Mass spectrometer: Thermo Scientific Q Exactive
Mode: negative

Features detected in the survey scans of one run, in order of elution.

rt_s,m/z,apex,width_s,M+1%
649,134.973,4.5e4,154,-
649,114.980,1.6e4,166,-
649,158.970,1.5e4,172,-
649,164.978,1.4e4,98,-
649,346.260,8.9e3,21,-
651,358.881,1.1e4,56,-
651,227.165,9.9e3,21,-
651,151.051,9.8e3,42,-
651,421.227,9.7e3,27,-
651,157.976,9.0e3,18,-
652,120.057,1.4e4,33,-
652,241.002,1.2e4,56,-
652,105.960,1.1e4,42,-
654,91.030,3.1e4,71,-
654,132.057,2.4e4,73,-
654,119.058,1.7e4,172,-
654,178.963,1.4e4,96,-
654,112.090,1.2e4,67,-
654,133.077,8.9e3,36,-
654,206.943,8.5e3,16,-
654,202.999,8.3e3,27,-
655,320.896,3.2e4,116,-
655,116.960,8.7e3,18,-
657,122.968,3.4e4,142,-
657,74.033,1.7e4,201,-
657,215.015,1.2e4,33,-
657,319.900,1.0e4,24,-
657,202.953,9.5e3,16,-
657,132.030,8.8e3,7,-
658,118.976,1.6e4,15,-
658,101.006,1.3e4,85,-
658,74.962,1.0e4,39,-
658,234.933,9.5e3,53,-
660,160.954,1.4e4,118,-
660,113.049,1.1e4,64,-
660,300.968,1.1e4,31,-
660,322.950,8.6e3,21,-
660,234.981,8.4e3,10,-
661,362.907,2.4e4,79,-
661,267.091,1.7e4,101,-
661,304.994,1.6e4,148,-
661,398.873,1.2e4,65,-
661,326.188,1.1e4,52,-
661,236.106,1.1e4,21,-
661,100.040,1.1e4,25,-
661,548.016,1.0e4,16,-
661,302.928,7.9e3,15,-
663,166.957,2.7e4,144,-
663,280.903,1.9e4,95,-
663,339.928,1.9e4,154,-
663,257.925,1.4e4,107,-
663,241.181,9.9e3,16,-
663,137.996,9.3e3,25,-
664,426.860,1.4e4,98,-
664,255.103,1.1e4,105,-
664,224.166,9.6e3,18,-
664,129.031,8.9e3,33,-
664,289.891,8.9e3,24,-
664,73.009,7.5e3,16,-
666,402.899,1.6e4,163,-
666,117.004,1.1e4,24,-
666,297.918,1.0e4,40,-
666,199.954,9.4e3,18,-
667,180.926,1.9e4,123,-
667,92.025,1.4e4,85,-
667,294.180,1.4e4,62,-
667,418.904,1.0e4,10,-
667,145.052,9.3e3,10,-
669,184.968,4.6e4,144,-
669,340.924,4.4e4,176,-
669,302.940,1.8e4,182,-
669,242.176,1.3e4,47,-
669,156.981,1.2e4,116,-
669,396.349,1.2e4,61,-
669,168.981,1.1e4,12,-
669,416.900,8.2e3,12,-
670,215.129,9.8e3,36,-
672,102.028,8.1e3,15,-
673,279.961,1.0e4,16,-
673,164.072,8.6e3,10,-
675,243.062,1.9e4,7,-
675,153.039,1.6e4,189,-
675,215.015,1.1e4,33,-
675,225.062,9.7e3,18,-
675,239.202,9.4e3,13,-
675,223.082,8.0e3,12,-
676,208.098,1.3e4,154,-
676,262.983,1.1e4,30,-
676,121.021,1.0e4,13,-
676,227.165,9.9e3,18,-
676,159.030,9.9e3,86,-
676,161.036,9.5e3,13,-
676,312.941,9.0e3,9,-
678,78.967,1.7e4,180,-
678,213.113,9.8e3,10,-
678,156.067,9.7e3,15,-
678,202.953,9.0e3,9,-
679,88.998,2.7e4,30,-
679,221.155,1.3e4,59,-
679,137.987,1.3e4,93,-
679,163.061,1.1e4,37,-
680,197.118,1.2e4,22,-
680,282.911,8.5e3,16,-
680,394.851,8.0e3,19,-
682,239.129,9.2e3,52,-
683,117.002,1.3e4,104,-
685,148.973,1.3e4,114,-
686,94.951,5.7e4,21,-
686,213.077,1.2e4,40,-
686,183.139,1.1e4,6,-
686,392.881,1.0e4,18,-
686,126.996,9.3e3,21,-
688,164.072,9.8e3,12,-
688,178.051,9.4e3,13,-
689,181.087,1.5e4,68,-
689,180.088,1.3e4,95,-
689,416.900,1.3e4,41,-
689,132.030,9.7e3,18,-
689,217.108,9.5e3,19,-
689,221.155,8.9e3,12,-
689,195.139,8.4e3,15,-
691,203.093,1.2e4,12,-
694,89.051,3.0e4,44,-
694,116.969,2.4e4,21,-
694,155.064,1.9e4,44,-
694,119.059,1.6e4,52,-
694,156.921,1.5e4,77,-
694,172.098,1.0e4,44,-
694,224.166,8.9e3,35,-
694,140.035,8.4e3,28,-
695,149.047,2.3e4,152,-
695,244.875,1.7e4,125,-
695,380.917,1.6e4,92,-
695,161.914,1.2e4,53,-
695,129.031,1.0e4,10,-
697,166.015,1.9e4,62,-
697,225.186,1.2e4,79,-
698,316.890,1.8e4,72,-
698,368.920,1.4e4,24,-
698,158.090,8.5e3,9,-
700,225.062,1.1e4,13,-
700,367.359,8.8e3,16,-
701,132.900,1.4e4,50,-
701,370.890,1.3e4,21,-
701,241.181,1.2e4,24,-
701,82.041,1.0e4,55,-
701,186.114,1.0e4,28,-
701,188.966,9.3e3,12,-
701,343.899,8.4e3,12,-
703,80.012,2.2e4,166,-
703,84.028,1.5e4,180,-
703,237.953,9.1e3,28,-
704,191.108,1.5e4,80,-
704,118.970,1.1e4,27,-
704,151.051,1.0e4,13,-
704,147.947,9.1e3,12,-
706,153.031,1.1e4,27,-
707,139.015,1.2e4,106,-
707,420.856,1.1e4,25,-
707,100.040,1.0e4,38,-
707,232.976,9.6e3,9,-
707,193.108,8.7e3,25,-
707,282.911,8.0e3,19,-
707,198.991,7.9e3,9,-
709,95.010,5.9e4,16,-
709,89.051,3.0e4,25,-
709,121.072,1.9e4,50,-
709,112.090,1.1e4,68,-
709,259.119,1.1e4,18,-
710,116.969,2.2e4,25,-
710,155.063,2.0e4,25,-
711,88.998,2.7e4,6,-
711,244.963,1.7e4,223,-
711,101.006,1.1e4,64,-
711,234.933,1.1e4,12,-
711,129.031,1.0e4,15,-
711,241.002,9.6e3,34,-
713,117.002,1.2e4,65,-
714,140.986,9.1e3,6,-
716,174.041,1.8e4,13,-
716,219.088,1.1e4,9,-
716,159.939,9.8e3,19,-
716,213.113,9.1e3,18,-
717,88.988,9.7e3,9,-
719,94.951,5.5e4,12,-
719,394.851,1.2e4,40,-
719,370.890,1.1e4,32,-
719,185.046,1.1e4,9,-
719,147.020,1.0e4,40,-
719,182.046,9.4e3,31,-
719,203.093,9.3e3,21,-
719,257.199,8.2e3,16,-
720,95.010,5.5e4,15,-
720,113.049,1.1e4,27,-
720,141.030,1.0e4,71,-
720,185.963,9.7e3,41,-
722,238.913,9.6e3,27,-
723,88.998,3.1e4,19,-
725,135.031,1.3e4,61,-
726,151.051,1.0e4,28,-
728,221.155,9.9e3,16,-
728,164.072,9.8e3,33,-
729,153.031,1.3e4,27,-
731,177.056,7.7e3,9,-
732,117.004,1.1e4,31,-
732,193.108,9.8e3,7,-
732,426.860,9.4e3,12,-
732,132.030,8.9e3,24,-
732,118.970,8.8e3,15,-
734,116.889,1.9e4,27,-
734,139.076,9.9e3,10,-
734,257.925,9.3e3,10,-
735,203.093,1.0e4,10,-
735,161.036,9.2e3,31,-
737,94.951,5.7e4,37,-
737,154.941,1.9e4,27,-
737,158.090,1.1e4,22,-
737,213.077,1.0e4,24,-
737,239.129,9.8e3,19,-
737,178.051,9.2e3,31,-
737,416.022,8.5e3,13,-
738,156.981,1.0e4,16,-
738,259.119,1.0e4,31,-
738,82.041,9.6e3,13,-
740,97.931,1.3e4,18,-
740,267.091,1.2e4,38,-
740,182.046,1.0e4,9,-
740,141.030,1.0e4,13,-
741,120.057,9.1e3,12,-
743,116.969,1.8e4,25,-
743,258.976,1.1e4,18,-
743,275.936,1.0e4,49,-
744,178.934,3.0e4,379,-
744,183.139,1.1e4,30,-
745,398.873,1.3e4,28,-
745,380.917,1.2e4,28,-
745,234.933,1.2e4,21,-
745,167.035,9.7e3,18,-
747,130.095,1.2e4,34,-
747,331.959,1.1e4,19,-
747,279.961,1.0e4,58,-
747,177.056,9.9e3,15,-
747,248.987,9.3e3,19,-
748,244.906,5.2e4,356,-
748,422.928,1.4e4,164,-
748,255.363,9.6e3,44,-
748,147.947,8.6e3,22,-
748,144.075,7.6e3,9,-
750,95.010,6.0e4,35,-
750,155.064,1.8e4,21,-
750,121.072,1.7e4,25,-
750,120.988,1.5e4,12,-
750,97.041,1.1e4,62,-
750,223.083,8.3e3,16,-
750,300.968,8.0e3,12,-
751,205.160,1.2e4,50,-
754,197.049,1.3e4,170,-
754,160.954,1.0e4,24,-
754,140.047,8.8e3,7,-
754,257.016,8.4e3,13,-
756,89.051,2.9e4,27,-
756,244.964,1.5e4,19,-
756,257.925,9.6e3,19,-
756,182.046,9.2e3,15,-
762,151.051,1.1e4,21,-
762,221.155,1.0e4,21,-
762,167.035,9.9e3,12,-
763,244.963,1.6e4,7,-
765,95.010,5.4e4,31,-
765,259.119,1.1e4,25,-
765,213.077,1.1e4,13,-
765,294.180,1.1e4,78,-
766,121.072,1.8e4,37,-
766,153.056,1.3e4,25,-
766,92.025,8.0e3,9,-
769,328.880,3.0e4,82,-
769,392.881,9.7e3,12,-
771,149.047,2.0e4,6,-
771,181.087,1.5e4,60,-
771,474.941,9.3e3,13,-
772,272.922,5.0e4,306,-
772,368.920,1.5e4,84,-
772,288.896,1.4e4,160,-
772,147.947,8.9e3,13,-
772,224.166,8.6e3,21,-
774,352.946,5.5e4,163,-
774,310.878,3.3e4,304,-
774,368.977,3.3e4,143,-
774,356.905,2.6e4,174,-
774,450.980,1.5e4,53,-
774,203.093,1.5e4,35,-
774,300.905,1.4e4,175,-
774,428.932,1.1e4,18,-
774,156.067,1.0e4,30,-
775,88.998,4.1e4,10,-
775,286.917,3.9e4,307,-
775,116.888,2.9e4,9,-
775,434.949,1.9e4,126,-
775,312.915,1.8e4,174,-
775,394.851,1.5e4,53,-
775,215.129,1.1e4,22,-
776,268.925,4.9e4,215,-
776,220.945,4.5e4,195,-
776,149.047,2.6e4,7,-
776,350.871,2.1e4,131,-
776,173.045,2.1e4,51,-
776,358.947,1.5e4,47,-
776,416.900,1.3e4,55,-
776,492.991,1.2e4,16,-
776,444.964,1.2e4,22,-
776,179.035,1.1e4,9,-
776,117.003,9.8e3,16,-
778,89.051,4.1e4,28,-
778,146.046,3.6e4,38,-
778,248.961,1.5e4,129,-
778,158.009,1.3e4,16,-
778,386.922,1.3e4,21,-
778,246.930,1.0e4,21,-
778,164.072,8.2e3,16,-
779,376.907,3.8e4,157,-
779,400.868,3.1e4,141,-
779,156.944,2.0e4,24,-
779,326.909,1.8e4,150,-
779,163.061,1.8e4,120,-
779,166.023,9.8e3,15,-
781,322.968,3.5e4,67,-
781,116.972,2.0e4,44,-
781,214.985,1.6e4,150,-
781,416.842,1.2e4,86,-
781,208.098,1.0e4,10,-
782,135.030,3.2e4,57,-
782,202.953,1.5e4,62,-
782,224.999,1.5e4,164,-
782,145.014,1.5e4,50,-
782,458.910,1.5e4,56,-
782,370.890,1.3e4,31,-
782,421.002,1.2e4,13,-
784,153.031,1.4e4,54,-
784,404.971,1.2e4,25,-
784,186.114,1.2e4,82,-
785,392.939,2.0e4,154,-
785,224.023,1.1e4,16,-
787,116.888,5.5e4,16,-
787,88.998,4.5e4,16,-
787,263.013,4.4e4,83,-
787,302.948,2.0e4,141,-
787,174.041,1.4e4,13,-
787,344.958,1.2e4,19,-
787,159.030,1.1e4,31,-
787,139.051,1.1e4,12,-
787,217.108,9.5e3,25,-
788,159.939,1.8e4,13,-
788,157.994,1.4e4,166,-
788,181.014,1.0e4,31,-
790,282.948,4.6e4,33,-
790,224.907,4.1e4,16,-
790,158.935,2.5e4,10,-
790,260.874,2.1e4,6,-
790,330.871,1.7e4,19,-
790,238.892,1.5e4,7,-
790,558.065,1.5e4,12,-
790,156.067,1.2e4,17,-
791,178.963,4.6e4,33,-
791,240.938,3.1e4,20,-
791,306.910,2.6e4,15,-
791,194.819,2.6e4,15,-
791,264.899,2.5e4,13,-
791,160.936,2.0e4,45,-
791,322.941,2.0e4,31,-
791,98.964,1.9e4,12,-
791,236.912,1.2e4,7,-
793,173.009,2.1e4,29,-
793,153.056,1.2e4,12,-
794,95.010,4.8e4,42,-
794,89.051,4.7e4,23,-
794,102.028,1.5e4,138,-
794,136.893,1.3e4,9,-
794,258.894,9.9e3,6,-
794,260.906,8.7e3,7,-
796,197.118,1.2e4,110,-
797,116.888,5.7e4,28,-
797,99.009,4.9e4,44,-
797,205.072,2.4e4,54,-
797,149.047,2.4e4,23,-
797,127.034,2.1e4,64,-
797,486.974,1.4e4,19,-
797,316.891,1.3e4,22,-
797,203.056,1.3e4,35,-
797,421.002,1.1e4,25,-
797,223.082,9.9e3,10,-
798,262.955,3.1e4,85,-
798,381.010,2.7e4,48,-
798,463.013,1.6e4,50,-
798,248.961,1.3e4,41,-
798,167.035,1.3e4,9,-
798,217.105,1.2e4,28,-
798,344.959,1.1e4,16,-
800,328.985,6.0e4,107,-
800,194.819,2.9e4,23,-
800,248.987,1.3e4,19,-
